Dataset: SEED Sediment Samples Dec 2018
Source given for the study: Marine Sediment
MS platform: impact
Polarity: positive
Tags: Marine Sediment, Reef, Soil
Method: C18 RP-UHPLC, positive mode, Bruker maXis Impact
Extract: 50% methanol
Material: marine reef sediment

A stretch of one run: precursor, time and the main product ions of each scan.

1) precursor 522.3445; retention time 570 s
> 20 %: 522.3438
5–20 %: 252.8761	184.8883
≤ 5 %: 226.9522	320.8634	80.9488	90.9787	216.9229	185.8886	200.9522

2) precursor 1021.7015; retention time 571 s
> 20 %: 1021.7002
≤ 5 %: 226.9509	200.9529	227.2008	614.8301	158.9637

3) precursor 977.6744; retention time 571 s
> 20 %: 977.6741
≤ 5 %: 227.2007

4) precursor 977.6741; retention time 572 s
> 20 %: 977.6746
≤ 5 %: 227.2014

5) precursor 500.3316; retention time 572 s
> 20 %: 500.3310	158.9635	226.9500	90.9766	184.8882	252.8765
5–20 %: 320.8636	200.9479
≤ 5 %: 159.9675

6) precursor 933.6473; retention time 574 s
> 20 %: 933.6484
≤ 5 %: 227.2011

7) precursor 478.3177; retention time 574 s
> 20 %: 478.3169	216.9219	218.9179	184.8873	158.9623	475.3102
5–20 %: 140.0685

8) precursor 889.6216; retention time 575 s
> 20 %: 889.6216
≤ 5 %: 227.2000

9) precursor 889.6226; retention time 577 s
> 20 %: 889.6219
≤ 5 %: 227.2015

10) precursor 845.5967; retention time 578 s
> 20 %: 845.5956

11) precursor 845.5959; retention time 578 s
> 20 %: 845.5959

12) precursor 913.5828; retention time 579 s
> 20 %: 845.5959	846.6007
5–20 %: 226.9524	847.6072	200.9523	336.9261	158.9645
≤ 5 %: 90.9770	227.9529	216.9223	845.4720	368.8867	504.8586	242.9411	909.6422	913.5929	378.9114	848.5987	446.9115	436.8689	910.6657	362.9223	911.6161	300.8920

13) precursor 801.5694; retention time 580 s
> 20 %: 801.5694

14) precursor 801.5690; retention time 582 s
> 20 %: 801.5693

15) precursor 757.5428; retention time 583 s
> 20 %: 757.5431

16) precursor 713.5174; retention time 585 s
> 20 %: 713.5171

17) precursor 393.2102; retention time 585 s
> 20 %: 393.2084
5–20 %: 90.9768	158.9637
≤ 5 %: 355.1158	226.9499

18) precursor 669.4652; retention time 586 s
> 20 %: 669.4654	200.9529	226.9505	158.9632
5–20 %: 190.9224	216.9232	311.2927	667.4031	666.6312	90.9764	227.9530	312.2921
≤ 5 %: 64.9787	622.0312

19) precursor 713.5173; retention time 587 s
> 20 %: 713.5172

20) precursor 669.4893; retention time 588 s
> 20 %: 669.4907
≤ 5 %: 226.9510	200.9509	158.9637

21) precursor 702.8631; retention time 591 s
> 20 %: 226.9513
5–20 %: 158.9637	200.9513	362.9265	294.9378
≤ 5 %: 430.9171	90.9773	699.4866	699.9790

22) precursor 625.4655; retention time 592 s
> 20 %: 625.4644
5–20 %: 622.0286
≤ 5 %: 623.0316	540.0063	226.9519	158.9637	558.0169	477.9893	455.9851	216.9225	475.9960

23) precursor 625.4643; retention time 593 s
> 20 %: 625.4647	622.0273
5–20 %: 623.0315
≤ 5 %: 540.0052	226.9508	477.9887	216.9227	158.9637	475.9925	393.9675	455.9838	90.9761	331.9513	218.9205	425.2837

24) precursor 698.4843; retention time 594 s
> 20 %: 226.9512	698.4834	158.9640
5–20 %: 200.9531	218.9186	90.9762	362.9251	294.9371	695.4639
≤ 5 %: 216.9222	362.8494	394.8798	243.9405	430.9177	232.9110

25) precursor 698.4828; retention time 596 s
> 20 %: 226.9511	698.4858	158.9636	200.9522
5–20 %: 90.9771	362.9245	216.9240	190.9235	218.9189	227.9552	430.9078	232.9142
≤ 5 %: 174.9525	294.9384	226.8741

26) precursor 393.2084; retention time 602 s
> 20 %: 393.2074
5–20 %: 158.9638	90.9769	391.1917
≤ 5 %: 226.9501

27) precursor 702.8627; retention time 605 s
> 20 %: 226.9512	158.9648
5–20 %: 362.9246	200.9515	90.9772	294.9388
≤ 5 %: 430.9104	227.9558	216.9227	699.4835	294.8628	362.8473

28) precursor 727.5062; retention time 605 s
> 20 %: 727.5060	226.9526	216.9220	200.9509	685.4330
5–20 %: 158.9657	320.8624	388.8582	252.8757	90.9777	686.4354	190.9229	352.8980	80.9480	294.9340
≤ 5 %: 456.8455	420.8847	140.0673

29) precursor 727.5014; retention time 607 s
> 20 %: 727.5056	226.9514	158.9617	685.4300	216.9219	320.8625	200.9519	90.9769
5–20 %: 218.9195	252.8742	388.8484	190.9250	352.8964	687.4479	456.8409	119.0849	326.8892	294.9446	524.8253	686.4446
≤ 5 %: 386.8459

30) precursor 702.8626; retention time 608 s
> 20 %: 226.9510	158.9635
5–20 %: 362.9255	200.9532	90.9766
≤ 5 %: 294.9395	430.9102	227.9546	699.4911	336.9229	700.4652

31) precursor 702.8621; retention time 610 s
> 20 %: 226.9509	158.9629
5–20 %: 362.9254	200.9532	90.9762	227.9542
≤ 5 %: 294.9394	430.9137	310.9290	216.9253	232.9128	362.8542	294.8649

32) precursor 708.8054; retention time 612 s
> 20 %: 200.9526	226.9524	336.9273
5–20 %: 158.9631	216.9215	707.1624	174.9517	404.9122	310.9293	378.9131	268.9426	232.9106	368.8883	706.8199
≤ 5 %: 310.8445

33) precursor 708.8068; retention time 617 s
> 20 %: 200.9516	226.9517	336.9255
5–20 %: 310.9286	232.9093	216.9215	707.1689	158.9640	174.9515	706.4893	218.9167	582.8868	162.9961	368.8801
≤ 5 %: 310.8310	706.1282	437.1930

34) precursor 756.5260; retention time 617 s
> 20 %: 226.9505	756.5263	216.9221	352.8979	158.9651
5–20 %: 420.8860	200.9545	218.9187	362.9227	90.9774	422.8806	174.9524
≤ 5 %: 294.9390	326.8949	430.9045	488.8754	227.9526

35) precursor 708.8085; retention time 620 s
> 20 %: 200.9518	226.9509	158.9648	336.9252
5–20 %: 216.9202	378.9157	707.1651	310.9302	90.9764	243.9407	174.9547	370.8934
≤ 5 %: 227.9523	310.8400

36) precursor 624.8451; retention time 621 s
> 20 %: 622.0283
5–20 %: 623.0295	226.9507	216.9212	540.0071	158.9633
≤ 5 %: 477.9854	200.9527	558.0175	90.9780	475.9940	218.9202	413.9741	393.9705

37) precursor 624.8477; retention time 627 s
> 20 %: 622.0276
5–20 %: 623.0294	226.9512	540.0072	216.9224	158.9632
≤ 5 %: 477.9897	218.9220	475.9939	200.9546	393.9688	90.9759	558.0213

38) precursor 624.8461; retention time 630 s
> 20 %: 622.0272
5–20 %: 623.0305	226.9509	540.0052	216.9218
≤ 5 %: 558.0147	158.9633	218.9198	477.9849	90.9761	200.9530	475.9952	541.0126

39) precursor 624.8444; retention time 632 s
> 20 %: 622.0270
5–20 %: 226.9506	623.0290	540.0058	216.9221	158.9642
≤ 5 %: 477.9892	218.9187	393.9699	90.9757	455.9836	475.9885	558.0153	200.9532

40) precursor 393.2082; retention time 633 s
> 20 %: 393.2094
5–20 %: 90.9765	158.9624

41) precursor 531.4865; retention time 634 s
> 20 %: 531.4844	200.9518	158.9637
5–20 %: 90.9777	226.9516
≤ 5 %: 190.9235	64.9778	216.9212	529.3137

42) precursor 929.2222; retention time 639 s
> 20 %: 929.2236	226.9515
5–20 %: 216.9243	158.9637	352.8950	336.9257
≤ 5 %: 420.8852	200.9519	394.8851	362.9259	422.8810	218.9168	294.9438	90.9744	354.8920	430.9123	488.8763	355.0695	556.8630	326.9010	356.0657	400.8328	410.8617	320.8637	371.0985	452.8567	524.8234	566.8886

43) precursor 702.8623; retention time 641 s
> 20 %: 226.9512	158.9637
5–20 %: 362.9246	90.9766	200.9501	430.9116	294.9404
≤ 5 %: 227.9523	216.9223	174.9508

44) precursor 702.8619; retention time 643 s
> 20 %: 226.9510	158.9640
5–20 %: 362.9263	200.9522	430.9103
≤ 5 %: 294.9382	90.9773	216.9209	227.9556	228.9557

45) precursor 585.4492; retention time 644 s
> 20 %: 585.4501
5–20 %: 226.9510	200.9525	158.9641	90.9770	216.9236	529.3885	582.8983	583.4050
≤ 5 %: 80.9489	582.3752	184.8873	243.9427

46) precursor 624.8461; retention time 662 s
> 20 %: 622.0288	226.9516
5–20 %: 623.0308	216.9222	540.0051	158.9643	477.9893	218.9201
≤ 5 %: 90.9767	475.9995	455.9896	558.0175	393.9710	200.9514	541.0117

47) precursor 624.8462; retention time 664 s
> 20 %: 622.0274	226.9507
5–20 %: 216.9221	623.0319	158.9637	540.0064
≤ 5 %: 218.9197	477.9876	558.0146	475.9916	200.9515	393.9701	90.9777	455.9852	352.8970	413.9761

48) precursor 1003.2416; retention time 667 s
> 20 %: 1003.2458	226.9516	362.9224	158.9645	430.9103
5–20 %: 294.9453	530.8600	498.8963	336.9279	404.9123	216.9239	200.9519	462.8699	598.8466	666.8376	394.8810	472.9146	218.9187	566.8826
≤ 5 %: 488.8727	342.8673	592.8176	420.8831	352.8948	456.8365	692.8303	396.9006

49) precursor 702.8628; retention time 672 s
> 20 %: 226.9510	158.9629
5–20 %: 362.9263	294.9396	430.9131
≤ 5 %: 90.9765	227.9559	200.9521	216.9235

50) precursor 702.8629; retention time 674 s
> 20 %: 226.9509	158.9632
5–20 %: 362.9272	294.9392	430.9124	90.9776
≤ 5 %: 227.9538

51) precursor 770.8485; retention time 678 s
> 20 %: 226.9512	362.9245
5–20 %: 158.9633	430.9134	294.9386	90.9759
≤ 5 %: 200.9512	216.9207	227.9555	431.9128
